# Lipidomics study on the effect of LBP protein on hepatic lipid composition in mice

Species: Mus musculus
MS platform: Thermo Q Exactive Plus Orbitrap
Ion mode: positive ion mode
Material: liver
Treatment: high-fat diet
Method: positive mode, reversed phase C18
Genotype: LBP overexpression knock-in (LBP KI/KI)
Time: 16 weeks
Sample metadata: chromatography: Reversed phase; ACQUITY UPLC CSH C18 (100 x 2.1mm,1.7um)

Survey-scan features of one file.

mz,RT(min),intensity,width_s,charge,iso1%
570.460,16.16,2.8e5,9,-,-
680.483,16.16,2.2e5,12,-,-
242.121,16.16,2.1e5,11,-,-
532.387,16.16,1.6e5,26,-,-
1728.434,16.18,1.3e6,12,1,110
1752.440,16.18,6.8e5,8,1,143
223.686,16.18,6.8e5,11,-,-
764.578,16.18,4.3e5,72,-,-
218.925,16.18,4.1e5,14,-,-
354.338,16.18,3.0e5,70,-,-
996.806,16.20,1.1e6,6,1,73
301.544,16.20,9.6e5,10,-,-
887.714,16.20,5.4e5,21,-,-
957.859,16.20,4.1e5,5,-,-
438.381,16.20,4.1e5,18,-,-
488.397,16.20,3.8e5,15,-,-
265.217,16.20,3.6e5,9,-,-
356.354,16.20,2.1e5,27,-,-
1778.451,16.22,1.4e6,6,1,109
217.693,16.22,1.2e6,12,2,27
888.767,16.22,1.1e6,6,-,-
301.549,16.22,1.0e6,9,-,-
853.732,16.22,9.8e5,12,1,70
870.678,16.22,9.3e5,11,1,56
217.943,16.22,7.3e5,11,-,-
314.270,16.22,3.6e5,355,-,-
252.204,16.22,3.0e5,10,-,-
219.176,16.22,2.9e5,15,-,-
452.397,16.22,2.4e5,18,-,-
284.296,16.22,2.3e5,42,-,-
967.719,16.24,1.5e6,9,1,61
230.448,16.24,1.4e6,8,-,-
993.717,16.24,1.2e6,4,1,51
962.815,16.24,1.0e6,8,-,-
1030.885,16.24,1.0e6,7,1,79
236.694,16.24,8.3e5,6,-,-
983.689,16.24,7.1e5,5,1,62
311.259,16.24,7.0e5,47,-,-
961.802,16.24,5.4e5,7,-,-
236.945,16.24,5.4e5,5,-,-
231.429,16.24,4.9e5,5,-,-
504.391,16.24,4.0e5,18,-,-
231.435,16.24,4.0e5,5,-,-
231.680,16.24,3.9e5,5,-,-
772.618,16.24,3.5e5,9,-,-
337.275,16.24,3.4e5,19,-,-
213.113,16.24,3.2e5,21,-,-
237.222,16.24,2.5e5,26,-,-
217.937,16.26,1.5e6,11,-,-
561.560,16.26,1.1e6,5,-,-
1016.869,16.26,8.7e5,11,1,99
806.726,16.26,7.2e5,7,1,70
597.491,16.26,5.7e5,9,-,-
1024.826,16.26,4.6e5,6,-,-
299.259,16.26,4.5e5,124,-,-
249.186,16.26,3.2e5,25,-,-
392.289,16.26,2.8e5,17,-,-
309.243,16.26,2.7e5,47,-,-
257.176,16.26,2.5e5,18,-,-
341.233,16.26,2.0e5,22,-,-
927.819,16.28,1.2e6,13,-,-
341.306,16.28,1.0e6,112,-,-
298.247,16.28,2.8e5,21,-,-
223.170,16.28,2.2e5,60,-,-
837.697,16.30,8.5e5,6,-,-
518.408,16.30,5.4e5,189,-,-
293.212,16.30,4.6e5,369,-,-
551.506,16.30,3.2e5,10,-,-
285.207,16.30,3.1e5,28,-,-
502.412,16.30,2.6e5,17,-,-
765.580,16.30,2.5e5,9,-,-
1447.042,16.32,4.5e5,6,-,-
888.796,16.32,3.7e5,6,-,-
1002.849,16.32,3.6e5,7,-,-
314.278,16.32,2.7e5,78,-,-
771.614,16.35,7.5e5,9,-,-
943.851,16.35,4.7e5,5,-,-
1473.055,16.35,3.9e5,5,-,-
956.765,16.35,3.5e5,5,-,-
961.691,16.37,3.2e5,5,-,-
998.820,16.39,1.6e6,10,1,79
279.094,16.39,1.3e6,49,-,-
913.729,16.39,1.2e6,6,1,71
964.831,16.39,9.4e5,5,1,59
225.429,16.39,6.8e5,6,-,-
995.735,16.39,6.3e5,6,-,-
959.687,16.39,6.1e5,6,-,-
277.217,16.39,6.0e5,442,-,-
825.776,16.39,4.8e5,23,-,-
225.680,16.39,4.0e5,5,-,-
986.705,16.39,3.9e5,8,-,-
526.433,16.39,2.2e5,8,-,-
969.721,16.41,1.4e6,6,1,49
230.701,16.41,1.2e6,6,-,-
878.817,16.41,8.8e5,5,-,-
230.952,16.41,8.2e5,8,-,-
946.730,16.41,4.8e5,6,-,-
1019.886,16.41,4.7e5,5,-,-
391.286,16.43,7.6e5,159,-,-
309.207,16.43,4.2e5,11,-,-
685.207,16.43,3.1e5,9,-,-
1756.465,16.45,1.4e6,4,-,-
920.706,16.45,9.5e5,7,-,-
979.773,16.47,9.0e5,7,-,-
228.106,16.49,1.0e6,21,-,-
219.429,16.51,9.8e5,6,-,-
297.243,16.55,1.4e6,85,-,-
300.146,16.55,1.3e6,13,-,-
274.275,16.55,8.3e5,8,-,-
282.280,16.59,6.8e5,5,-,-
384.336,16.61,9.8e5,11,-,-
611.188,16.62,8.3e5,9,-,-
839.713,16.64,1.6e6,4,-,-
852.805,16.64,1.3e6,42,-,-
327.254,16.64,1.1e6,12,-,-
251.201,16.64,6.7e5,9,-,-
277.217,16.64,6.5e5,8,-,-
293.212,16.64,4.0e5,6,-,-
1746.481,16.66,9.0e5,5,-,-
215.196,16.66,6.5e5,5,-,-
267.196,16.66,5.4e5,6,-,-
981.872,16.68,1.6e6,12,-,-
1000.837,16.68,7.8e5,6,-,-
684.207,16.68,4.8e5,7,-,-
908.780,16.70,1.3e6,6,-,-
971.738,16.70,9.9e5,10,-,-
311.222,16.70,4.9e5,7,-,-
232.437,16.70,4.4e5,5,-,-
853.807,16.73,1.3e6,8,-,-
625.523,16.73,1.2e6,7,-,-
279.094,16.73,1.2e6,11,-,-
1002.847,16.73,1.1e6,8,-,-
1034.916,16.73,8.4e5,7,-,-
274.275,16.73,6.9e5,7,-,-
886.789,16.88,1.5e6,3,-,-
627.538,16.88,1.5e6,5,-,-
269.212,16.90,1.6e6,10,-,-
922.788,16.90,1.3e6,11,-,-
215.945,16.94,1.6e6,4,-,-
1022.917,16.94,1.1e6,6,-,-
968.865,16.94,8.9e5,10,-,-
846.759,16.94,8.2e5,10,-,-
238.206,16.94,7.2e5,6,-,-
215.951,16.94,6.1e5,5,-,-
299.259,16.94,5.3e5,9,-,-
612.185,16.94,5.1e5,7,-,-
229.144,16.94,4.8e5,7,-,-
610.544,16.94,4.7e5,6,-,-
232.941,16.94,4.3e5,6,-,-
238.457,16.94,3.9e5,6,-,-
233.191,16.94,3.3e5,7,-,-
222.198,16.96,1.6e6,5,-,-
1750.511,16.96,1.3e6,5,1,105
1776.529,16.96,1.3e6,5,1,133
279.233,16.96,1.1e6,12,-,-
222.449,16.96,8.9e5,5,-,-
277.217,16.96,7.6e5,9,-,-
222.205,16.96,6.4e5,5,-,-
365.107,16.96,3.6e5,6,-,-
313.238,16.96,3.4e5,6,-,-
488.397,16.96,3.2e5,6,-,-
369.353,16.98,1.6e6,6,-,-
909.734,16.98,1.4e6,6,1,52
327.254,16.98,8.8e5,9,-,-
1037.937,16.98,6.6e5,6,-,-
612.560,16.98,6.3e5,9,-,-
311.223,16.98,5.5e5,7,-,-
983.807,17.00,1.4e6,6,1,58
973.762,17.00,1.1e6,8,1,57
384.336,17.00,1.0e6,10,-,-
297.243,17.00,8.7e5,11,-,-
1006.881,17.00,6.3e5,6,-,-
311.259,17.00,4.5e5,6,-,-
949.753,17.02,1.1e6,7,-,-
251.202,17.02,7.7e5,10,-,-
949.765,17.17,1.5e6,4,-,-
999.920,17.17,9.5e5,5,-,-
311.223,17.19,4.5e5,9,-,-
975.779,17.19,4.0e5,8,-,-
1006.881,17.21,7.1e5,10,-,-
222.709,17.21,7.0e5,5,-,-
1729.531,17.21,6.5e5,5,1,67
862.790,17.21,6.2e5,4,-,-
1702.513,17.21,5.9e5,5,1,103
1754.545,17.21,5.7e5,6,1,152
229.145,17.21,5.2e5,7,-,-
822.758,17.21,4.1e5,7,-,-
222.959,17.21,3.9e5,5,-,-
664.461,17.21,3.0e5,6,-,-
309.244,17.21,2.3e5,6,-,-
238.710,17.21,2.2e5,6,-,-
288.254,17.21,1.8e5,7,-,-
222.702,17.23,1.5e6,5,-,-
1769.563,17.23,1.2e6,7,-,-
565.521,17.23,1.0e6,5,-,-
924.804,17.23,9.9e5,9,1,67
222.953,17.23,9.1e5,5,-,-
885.734,17.23,8.6e5,5,-,-
880.750,17.23,8.5e5,9,-,-
1717.532,17.23,7.9e5,7,-,-
216.198,17.23,6.6e5,5,-,-
518.408,17.23,4.9e5,7,-,-
365.107,17.23,4.8e5,7,-,-
256.265,17.23,4.2e5,9,-,-
237.222,17.23,3.2e5,7,-,-
968.865,17.23,3.0e5,6,-,-
280.236,17.23,2.9e5,7,-,-
283.191,17.23,2.9e5,6,-,-
314.278,17.23,2.7e5,6,-,-
356.354,17.23,2.0e5,5,-,-
516.392,17.23,1.7e5,5,-,-
948.811,17.25,3.1e5,5,-,-
482.407,17.25,3.0e5,7,-,-
947.808,17.25,3.0e5,5,-,-
954.739,17.25,2.8e5,5,-,-
686.205,17.25,2.6e5,6,-,-
284.296,17.25,2.2e5,5,-,-
286.239,17.27,3.8e5,9,-,-
750.563,17.27,2.9e5,6,-,-
265.217,17.27,2.7e5,7,-,-
797.747,17.30,4.5e5,7,-,-
915.897,17.30,4.4e5,5,-,-
612.186,17.30,4.3e5,9,-,-
526.434,17.30,3.1e5,7,-,-
392.289,17.30,2.6e5,7,-,-
249.186,17.30,2.5e5,7,-,-
299.223,17.30,2.1e5,6,-,-
232.716,17.33,1.6e6,8,-,-
899.750,17.33,1.3e6,9,-,-
267.197,17.33,7.5e5,81,-,-
232.967,17.35,1.2e6,5,-,-
384.336,17.35,1.2e6,200,-,-
274.275,17.35,1.1e6,11,-,-
328.322,17.35,1.1e6,14,-,-
575.505,17.37,9.8e5,8,-,-
961.824,17.43,1.3e6,4,-,-
982.884,17.45,1.5e6,9,1,88
855.745,17.45,1.3e6,8,1,56
947.886,17.45,1.1e6,6,-,-
949.822,17.45,6.9e5,5,1,69
928.835,17.45,4.9e5,8,-,-
750.562,17.45,3.4e5,8,-,-
971.885,17.45,3.3e5,5,-,-
283.191,17.45,3.3e5,8,-,-
490.376,17.45,2.7e5,8,-,-
226.952,17.45,1.6e5,7,-,-
882.765,17.47,1.3e6,7,-,-
764.578,17.47,5.7e5,8,-,-
565.522,17.47,3.2e5,5,-,-
317.146,17.47,2.9e5,7,-,-
822.758,17.47,2.7e5,7,-,-
905.765,17.47,2.5e5,5,-,-
353.270,17.47,2.4e5,8,-,-
610.544,17.47,2.2e5,8,-,-
283.264,17.47,1.9e5,7,-,-
468.392,17.47,1.8e5,7,-,-
366.200,17.47,1.8e5,5,-,-
369.265,17.47,1.5e5,5,-,-
228.197,17.47,1.3e5,5,-,-
356.289,17.47,1.2e5,7,-,-
370.333,17.47,1.2e5,7,-,-
686.205,17.49,2.3e5,7,-,-
846.758,17.49,2.2e5,7,-,-
638.575,17.49,2.2e5,7,-,-
265.217,17.49,2.0e5,7,-,-
269.248,17.49,1.9e5,7,-,-
357.301,17.49,1.3e5,7,-,-
338.343,17.49,1.3e5,5,-,-
328.258,17.49,1.3e5,7,-,-
328.249,17.49,1.2e5,5,-,-
600.523,17.52,2.4e5,8,-,-
295.958,17.52,2.0e5,7,-,-
237.186,17.52,1.8e5,5,-,-
243.020,17.52,1.8e5,7,-,-
257.139,17.52,1.3e5,5,-,-
307.191,17.52,1.3e5,5,-,-
209.155,17.52,1.2e5,7,-,-
399.327,17.52,1.2e5,7,-,-
294.150,17.54,1.2e5,7,-,-
953.795,17.56,1.5e6,5,-,-
974.915,17.56,8.5e5,9,-,-
612.559,17.56,6.7e5,12,-,-
342.311,17.56,2.6e5,184,-,-
605.553,17.58,1.6e6,5,1,63
233.213,17.58,1.6e6,6,-,-
226.716,17.58,1.5e6,5,-,-
603.538,17.58,1.1e6,6,1,52
1716.611,17.58,7.0e5,5,-,-
245.139,17.58,6.2e5,14,-,-
663.458,17.58,5.7e5,26,-,-
339.291,17.58,5.5e5,175,-,-
263.238,17.58,4.8e5,180,-,-
973.900,17.58,4.3e5,12,-,-
298.247,17.58,3.0e5,17,-,-
265.181,17.58,2.4e5,88,-,-
275.202,17.58,2.4e5,67,-,-
358.369,17.58,2.2e5,14,-,-
924.886,17.60,1.1e6,6,-,-
279.160,17.60,5.0e5,184,-,-
221.445,17.60,5.0e5,6,-,-
255.233,17.60,4.3e5,179,-,-
383.319,17.60,4.0e5,9,-,-
943.749,17.60,3.7e5,10,-,-
356.354,17.60,3.5e5,14,-,-
629.558,17.60,3.3e5,46,-,-
229.109,17.60,3.2e5,9,-,-
340.294,17.60,3.1e5,13,-,-
1720.557,17.62,6.0e5,7,1,126
314.279,17.62,4.7e5,176,-,-
280.098,17.62,4.1e5,12,-,-
217.196,17.62,3.9e5,9,-,-
504.392,17.62,3.7e5,10,-,-
613.563,17.62,3.5e5,179,-,-
211.134,17.62,2.5e5,24,-,-
922.792,17.64,1.3e6,7,-,-
907.776,17.64,9.3e5,16,-,-
929.840,17.64,9.2e5,7,-,-
877.728,17.64,5.9e5,9,-,-
217.108,17.64,5.6e5,188,-,-
223.170,17.64,2.0e5,178,-,-
369.353,17.67,9.1e5,8,-,-
951.838,17.67,4.5e5,5,-,-
284.296,17.67,2.3e5,166,-,-
610.544,17.69,2.3e5,163,-,-
636.560,17.69,8.9e4,8,-,-
890.859,17.71,3.7e5,5,-,-
413.268,17.71,2.2e5,174,-,-
231.124,17.71,1.7e5,177,-,-
226.953,17.71,1.6e5,23,-,-
566.626,17.71,1.4e5,7,-,-
225.150,17.73,1.3e5,155,-,-
991.871,17.76,6.4e5,7,1,61
516.428,17.76,2.0e5,177,-,-
1004.963,17.78,6.9e5,4,1,68
1044.995,17.78,4.9e5,5,-,-
1030.980,17.78,4.0e5,5,-,-
267.233,17.78,1.7e5,183,-,-
357.302,17.78,1.3e5,165,-,-
611.548,17.78,1.0e5,19,-,-
404.302,17.78,9.1e4,106,-,-
367.249,17.78,8.5e4,14,-,-
796.742,17.80,1.0e6,7,1,42
1018.980,17.80,7.5e5,5,-,-
949.901,17.80,4.7e5,11,-,-
899.793,17.80,3.7e5,4,-,-
801.698,17.80,2.5e5,77,-,-
1012.926,17.80,2.5e5,7,1,66
258.099,17.80,2.2e5,170,-,-
917.836,17.80,1.9e5,4,-,-
638.575,17.80,1.9e5,172,-,-
337.275,17.80,1.6e5,169,-,-
242.122,17.80,1.6e5,176,-,-
265.254,17.80,1.6e5,165,-,-
903.746,17.80,1.6e5,14,-,-
316.286,17.80,1.3e5,180,-,-
615.578,17.80,1.3e5,160,-,-
895.719,17.80,1.2e5,14,-,-
222.150,17.80,1.1e5,8,-,-
230.249,17.80,1.1e5,174,-,-
233.227,17.80,1.0e5,83,-,-
297.171,17.80,9.4e4,77,-,-
295.192,17.80,9.3e4,36,-,-
205.123,17.80,9.2e4,109,-,-
292.228,17.80,9.2e4,50,-,-
546.439,17.80,9.1e4,148,-,-
283.177,17.80,8.6e4,12,-,-
245.176,17.80,7.5e4,29,-,-
265.144,17.80,7.2e4,15,-,-
241.217,17.82,1.9e5,174,-,-
237.150,17.82,1.4e5,60,-,-
394.355,17.82,1.4e5,72,-,-
408.370,17.82,1.2e5,47,-,-
216.924,17.82,1.1e5,41,-,-
201.113,17.82,1.1e5,11,-,-
300.263,17.82,1.1e5,163,-,-
399.349,17.82,1.1e5,170,-,-
827.714,17.82,1.1e5,90,-,-
327.291,17.82,1.0e5,174,-,-
530.408,17.82,9.7e4,29,-,-
225.186,17.82,9.1e4,169,-,-
207.103,17.85,7.2e4,19,-,-
948.900,17.87,6.2e5,10,-,-
974.915,17.87,3.5e5,7,-,-
979.870,17.87,1.2e5,5,-,-
469.355,17.87,9.5e4,21,-,-
855.745,17.89,1.6e6,76,1,62
927.838,17.89,4.1e5,5,-,-
546.403,17.89,2.1e5,183,-,-
656.586,17.89,1.4e5,181,-,-
839.793,17.89,1.2e5,156,-,-
640.590,17.89,1.0e5,166,-,-
505.395,17.89,9.5e4,11,-,-
300.218,17.89,8.8e4,5,-,-
206.190,17.92,1.1e5,126,-,-
287.242,17.92,1.1e5,167,-,-
872.724,17.92,8.2e4,14,-,-
344.244,17.92,8.1e4,50,-,-
452.397,17.94,1.6e5,165,-,-
988.932,17.96,1.4e6,6,1,80
993.887,17.96,5.5e5,6,-,-
